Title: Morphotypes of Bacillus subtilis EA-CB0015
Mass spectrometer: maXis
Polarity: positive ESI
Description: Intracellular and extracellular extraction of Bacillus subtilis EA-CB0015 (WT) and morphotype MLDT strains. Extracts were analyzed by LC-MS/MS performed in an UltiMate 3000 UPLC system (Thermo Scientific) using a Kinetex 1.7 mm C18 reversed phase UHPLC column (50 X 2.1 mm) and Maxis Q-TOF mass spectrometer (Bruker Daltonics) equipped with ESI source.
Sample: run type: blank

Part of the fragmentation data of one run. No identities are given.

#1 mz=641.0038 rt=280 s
203.090 15
215.051 14
285.946 14
482.560 17
504.009 13
517.998 19
542.976 16
582.016 13
602.027 100
603.016 32

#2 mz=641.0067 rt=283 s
177.113 10
283.908 8
297.071 9
403.862 9
455.989 12
582.018 16
602.027 100
617.976 12
637.986 8
641.000 15

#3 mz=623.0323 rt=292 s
331.951 11
393.971 21
413.975 14
415.972 15
455.987 20
475.994 22
477.990 37
540.006 100
558.016 31
623.032 86

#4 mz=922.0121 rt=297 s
128.077 3
357.160 2
430.362 2
479.943 3
513.926 3
542.684 3
789.999 5
922.016 100

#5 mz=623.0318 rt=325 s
331.953 15
393.971 25
413.977 14
455.986 24
475.992 28
477.989 39
540.006 100
541.008 15
558.015 36
623.033 83

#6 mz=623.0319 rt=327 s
393.970 22
413.977 14
415.973 14
455.988 20
475.995 21
477.988 41
540.006 100
541.010 12
558.017 32
623.031 85

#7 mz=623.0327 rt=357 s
331.952 15
393.970 23
415.972 12
455.987 23
475.992 27
477.989 39
540.006 100
541.008 13
558.017 34
623.031 94

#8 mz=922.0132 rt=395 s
245.935 3
260.949 3
283.116 3
303.119 3
393.201 3
464.268 3
466.826 3
595.944 3
677.976 4
922.013 100

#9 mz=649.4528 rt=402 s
386.869 4
392.085 4
504.444 4
649.451 100

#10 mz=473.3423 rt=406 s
185.042 5
198.188 6
207.107 5
214.894 5
251.052 15
265.210 5
365.750 4
393.780 7
409.823 5
473.348 100

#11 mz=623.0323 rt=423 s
351.959 12
393.969 26
413.973 13
415.971 13
455.988 22
475.993 24
477.989 49
540.007 100
558.016 31
623.032 85

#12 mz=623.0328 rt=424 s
331.953 12
393.971 24
413.976 15
415.972 12
455.987 22
475.995 19
477.989 36
540.005 100
558.017 32
623.032 81
